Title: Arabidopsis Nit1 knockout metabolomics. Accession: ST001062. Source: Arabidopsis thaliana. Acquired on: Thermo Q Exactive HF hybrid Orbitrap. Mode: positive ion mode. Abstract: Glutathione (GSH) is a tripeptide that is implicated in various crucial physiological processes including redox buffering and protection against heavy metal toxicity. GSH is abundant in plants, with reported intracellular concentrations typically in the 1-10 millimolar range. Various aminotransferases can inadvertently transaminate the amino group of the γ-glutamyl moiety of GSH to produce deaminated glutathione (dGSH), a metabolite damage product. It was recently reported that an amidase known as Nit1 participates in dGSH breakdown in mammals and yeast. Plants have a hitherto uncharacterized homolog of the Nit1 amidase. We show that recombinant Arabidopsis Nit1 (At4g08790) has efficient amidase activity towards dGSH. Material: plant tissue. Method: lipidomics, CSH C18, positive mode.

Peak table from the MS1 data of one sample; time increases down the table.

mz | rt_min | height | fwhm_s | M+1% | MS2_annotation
149.0235 | 8.23 | 3.4e7 | 15 | - | C8H5O3+
837.6590 | 8.27 | 9.9e6 | 5 | 57 |
832.7039 | 8.28 | 5.4e7 | 4 | 59 | Sitoindoside I, C51H90O7 [M+NH4]+
397.3834 | 8.28 | 2.4e7 | 4 | 32 |
856.6802 | 8.28 | 8.3e6 | 4 | 63 | PE 44:2, C49H94NO8P [M+H]+
537.4450 | 8.31 | 7.4e7 | 5 | 38 |
716.6719 | 8.32 | 8.5e8 | 5 | 56 |
681.6345 | 8.32 | 7.7e7 | 5 | 55 |
536.4382 | 8.32 | 4.8e7 | 6 | - |
722.6295 | 8.32 | 3.6e7 | 4 | 27 |
698.6613 | 8.32 | 3.1e7 | 5 | - |
179.1645 | 8.32 | 8.9e6 | 4 | 14 |
581.4360 | 8.32 | 8.3e6 | 5 | - | C41H57O2+
535.4306 | 8.32 | 6.5e6 | 4 | - |
179.1696 | 8.32 | 5.9e6 | 5 | 13 |
700.6689 | 8.32 | 5.0e6 | 4 | 17 |
179.4151 | 8.32 | 5.0e6 | 4 | - |
699.6653 | 8.35 | 1.6e7 | 5 | - |
721.6261 | 8.35 | 6.4e7 | 4 | - |
980.2800 | 8.41 | 2.5e8 | 3 | 96 |
149.0235 | 8.43 | 3.1e7 | 2 | - | C8H5O3+
714.6559 | 8.43 | 6.7e6 | 5 | 57 |
864.6338 | 8.48 | 6.9e7 | 4 | 64 |
886.6153 | 8.48 | 1.2e7 | 4 | 66 |
812.6564 | 8.52 | 1.4e7 | 4 | 60 |
890.7244 | 8.52 | 5.6e6 | 4 | 63 |
149.0236 | 8.61 | 3.3e7 | 10 | - | C8H5O3+
301.1414 | 8.64 | 8.9e6 | 17 | 17 |
716.6718 | 8.67 | 5.1e6 | 5 | 61 |
158.0272 | 8.70 | 1.4e7 | 189 | - |
768.6665 | 8.71 | 4.9e7 | 3 | 59 |
751.6392 | 8.71 | 6.6e6 | 4 | 59 | C53H83O2+
773.6211 | 8.72 | 8.6e6 | 3 | 51 |
659.6113 | 8.76 | 7.4e6 | 3 | 49 |
654.6559 | 8.76 | 1.6e7 | 5 | 50 | C45H84NO+
149.0236 | 8.80 | 4.3e7 | 12 | 9 | C8H5O3+
1054.2993 | 8.85 | 2.5e8 | 4 | 101 |
892.7404 | 8.92 | 1.6e7 | 4 | 67 | TG 54:8, C57H94O6 [M+NH4]+
897.6958 | 8.92 | 6.0e6 | 4 | 69 | C57H94O6 [M+Na]+
149.0236 | 8.96 | 3.4e7 | 5 | - | C8H5O3+
149.0236 | 9.01 | 3.6e7 | 4 | - | C8H5O3+
301.1414 | 9.01 | 1.0e7 | 18 | - |
784.7346 | 9.14 | 4.7e8 | 4 | 61 |
789.6887 | 9.14 | 4.5e7 | 3 | 62 |
749.6968 | 9.14 | 3.9e7 | 3 | 61 |
766.7237 | 9.14 | 1.5e7 | 4 | 61 |
196.1800 | 9.14 | 4.8e6 | 4 | 18 |
149.0235 | 9.18 | 3.4e7 | 9 | - | C8H5O3+
301.1414 | 9.23 | 8.7e6 | 5 | 17 |
149.0235 | 9.24 | 3.6e7 | 5 | - | C8H5O3+
1128.3179 | 9.26 | 2.1e8 | 3 | 110 |
125.5881 | 9.26 | 8.1e6 | 3 | 17 |
125.4772 | 9.26 | 8.1e6 | 3 | 12 |
125.3660 | 9.26 | 7.1e6 | 3 | 28 |
125.6991 | 9.26 | 5.2e6 | 3 | 12 |
771.6055 | 9.27 | 2.7e7 | 4 | 58 |
769.6603 | 9.28 | 1.2e7 | 5 | 15 |
766.6510 | 9.31 | 3.7e8 | 5 | 59 |
749.6241 | 9.31 | 1.2e7 | 5 | 67 | C53H81O2+
894.7559 | 9.31 | 1.9e7 | 4 | 62 |
868.7403 | 9.32 | 5.5e6 | 4 | 59 | TG 52:6, C55H94O6 [M+NH4]+
899.7115 | 9.32 | 5.0e6 | 4 | 68 |
301.1415 | 9.45 | 1.2e7 | 11 | - |
149.0236 | 9.52 | 3.8e7 | 16 | 9 | C8H5O3+
722.7187 | 9.55 | 2.7e7 | 4 | 55 | C50H92NO+
870.7560 | 9.70 | 8.1e6 | 4 | 62 | TG 52:5, C55H96O6 [M+NH4]+
896.7716 | 9.70 | 7.5e6 | 5 | 66 | TG 54:6, C57H98O6 [M+NH4]+
149.0236 | 9.72 | 4.0e7 | 7 | 8 | C8H5O3+
149.0236 | 9.79 | 4.4e7 | 8 | 8 | C8H5O3+
852.7971 | 9.84 | 2.8e7 | 4 | 65 |
690.6199 | 9.90 | 1.6e7 | 4 | 53 |
395.3678 | 9.90 | 1.0e7 | 4 | 33 | C29H47+
695.5752 | 9.90 | 6.7e6 | 6 | 55 |
409.3834 | 9.93 | 2.8e7 | 4 | 32 | C30H49+
149.0236 | 9.94 | 4.1e7 | 2 | - | C8H5O3+
704.6354 | 9.94 | 1.9e7 | 4 | 58 | C48H82NO2+
709.5907 | 9.95 | 1.3e7 | 4 | 55 |
149.0236 | 9.98 | 3.5e7 | 2 | - | C8H5O3+
149.0236 | 10.06 | 3.8e7 | 5 | - | C8H5O3+
872.7715 | 10.06 | 5.8e6 | 4 | 66 |
834.7137 | 10.06 | 7.6e6 | 4 | 64 |
704.6353 | 10.09 | 7.9e6 | 4 | 55 | C48H82NO2+
409.3834 | 10.10 | 7.5e6 | 5 | 35 | C30H49+
149.0236 | 10.12 | 4.1e7 | 6 | 9 | C8H5O3+
423.3990 | 10.12 | 4.0e7 | 3 | 32 | C31H51+
718.6511 | 10.12 | 3.0e7 | 3 | 53 | C49H84NO2+
678.6197 | 10.12 | 1.8e7 | 3 | 55 |
383.3677 | 10.12 | 1.4e7 | 3 | 29 | C28H47+
1014.8292 | 10.12 | 4.9e6 | 3 | 74 |
723.6063 | 10.12 | 1.3e7 | 3 | 55 |
683.5751 | 10.12 | 4.8e6 | 3 | 52 |
149.0236 | 10.20 | 3.9e7 | 3 | - | C8H5O3+
149.0236 | 10.22 | 3.8e7 | 8 | - | C8H5O3+
790.7813 | 10.23 | 6.1e6 | 4 | 64 |
692.6355 | 10.30 | 1.4e8 | 4 | 53 | C47H82NO2+
397.3834 | 10.30 | 1.0e8 | 4 | 31 |
697.5905 | 10.30 | 3.5e7 | 5 | 53 |
840.7606 | 10.31 | 9.7e6 | 4 | 62 |
545.5089 | 10.31 | 5.3e6 | 4 | 45 |
1000.8506 | 10.31 | 5.0e6 | 3 | 68 |
